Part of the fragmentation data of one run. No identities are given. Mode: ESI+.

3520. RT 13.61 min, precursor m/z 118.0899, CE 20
m/z | 118.091
Abund | 100.00

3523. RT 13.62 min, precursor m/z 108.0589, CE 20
m/z | 81.048 | 82.055
Abund | 100.00 | 82.81

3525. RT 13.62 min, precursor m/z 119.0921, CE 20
m/z | 118.090
Abund | 100.00

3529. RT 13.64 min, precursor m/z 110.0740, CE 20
m/z | 82.055 | 83.064
Abund | 100.00 | 98.88

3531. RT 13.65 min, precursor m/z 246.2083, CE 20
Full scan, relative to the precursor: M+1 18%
m/z | 88.080 | 228.200 | 246.212
Abund | 44.04 | 22.95 | 100.00

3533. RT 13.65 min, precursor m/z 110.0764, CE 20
m/z | 82.056
Abund | 100.00

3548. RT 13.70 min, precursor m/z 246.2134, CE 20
m/z | 246.212
Abund | 100.00

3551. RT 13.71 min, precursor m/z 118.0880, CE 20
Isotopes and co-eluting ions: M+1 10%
m/z | 118.090
Abund | 100.00

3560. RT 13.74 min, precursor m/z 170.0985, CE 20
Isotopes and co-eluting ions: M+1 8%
m/z | 95.063 | 96.072 | 97.078 | 109.080 | 124.091 | 170.099
Abund | 43.48 | 100.00 | 26.10 | 41.67 | 49.44 | 38.57

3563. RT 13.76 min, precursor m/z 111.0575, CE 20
m/z | 82.056
Abund | 100.00

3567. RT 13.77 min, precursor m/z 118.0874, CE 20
m/z | 118.091
Abund | 100.00

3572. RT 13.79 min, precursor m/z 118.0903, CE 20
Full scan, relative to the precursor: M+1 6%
m/z | 118.090
Abund | 100.00

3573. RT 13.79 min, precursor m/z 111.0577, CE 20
m/z | 82.055
Abund | 100.00

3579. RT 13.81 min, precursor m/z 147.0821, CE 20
m/z | 84.048
Abund | 100.00

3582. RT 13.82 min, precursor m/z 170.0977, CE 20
m/z | 96.072 | 109.080 | 124.092 | 126.107 | 170.098
Abund | 100.00 | 53.47 | 41.87 | 21.92 | 28.00

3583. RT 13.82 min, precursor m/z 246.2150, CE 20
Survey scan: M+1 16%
m/z | 88.079 | 106.090 | 246.211
Abund | 37.87 | 25.76 | 100.00

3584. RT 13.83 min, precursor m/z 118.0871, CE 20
m/z | 118.090
Abund | 100.00

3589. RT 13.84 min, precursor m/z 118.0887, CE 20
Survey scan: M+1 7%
m/z | 118.090
Abund | 100.00

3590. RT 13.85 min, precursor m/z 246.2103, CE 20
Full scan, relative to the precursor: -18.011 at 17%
m/z | 70.068 | 88.079 | 228.199 | 246.211
Abund | 19.29 | 36.35 | 20.47 | 100.00

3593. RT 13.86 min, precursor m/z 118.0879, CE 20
m/z | 118.090
Abund | 100.00

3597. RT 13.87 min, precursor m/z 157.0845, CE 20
m/z | 81.048 | 82.056 | 83.064 | 93.048 | 95.064 | 98.979 | 110.075 | 111.079
Abund | 4.06 | 8.51 | 20.54 | 14.75 | 10.47 | 5.71 | 100.00 | 4.63

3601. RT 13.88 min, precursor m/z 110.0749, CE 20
m/z | 82.057
Abund | 100.00

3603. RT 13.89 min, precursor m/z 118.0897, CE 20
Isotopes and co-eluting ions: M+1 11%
m/z | 118.091
Abund | 100.00

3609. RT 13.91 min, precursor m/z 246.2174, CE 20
m/z | 88.079
Abund | 100.00

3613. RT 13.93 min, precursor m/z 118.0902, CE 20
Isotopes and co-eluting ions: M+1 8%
m/z | 118.090
Abund | 100.00

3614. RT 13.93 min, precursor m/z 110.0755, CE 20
m/z | 83.064
Abund | 100.00

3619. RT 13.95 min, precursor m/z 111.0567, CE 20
m/z | 82.056 | 83.063 | 111.059
Abund | 100.00 | 90.38 | 86.72

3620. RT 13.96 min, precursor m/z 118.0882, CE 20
m/z | 118.090
Abund | 100.00

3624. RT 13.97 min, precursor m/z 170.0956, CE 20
m/z | 96.071 | 97.080 | 124.092 | 170.100
Abund | 100.00 | 43.92 | 48.97 | 55.71

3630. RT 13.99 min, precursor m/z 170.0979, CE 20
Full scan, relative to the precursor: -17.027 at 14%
m/z | 96.072 | 109.079 | 124.092 | 170.099
Abund | 100.00 | 29.42 | 42.21 | 52.34

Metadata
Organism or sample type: Homo sapiens
MS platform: Bruker Impact II QqTOF
Study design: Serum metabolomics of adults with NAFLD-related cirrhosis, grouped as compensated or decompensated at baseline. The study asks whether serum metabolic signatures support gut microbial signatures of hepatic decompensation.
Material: serum
Clinical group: decompensated NAFLD-related cirrhosis
Method: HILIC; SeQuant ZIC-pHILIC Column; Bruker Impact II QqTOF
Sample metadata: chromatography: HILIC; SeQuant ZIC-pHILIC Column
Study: Cirrhosis-related metabolomics study
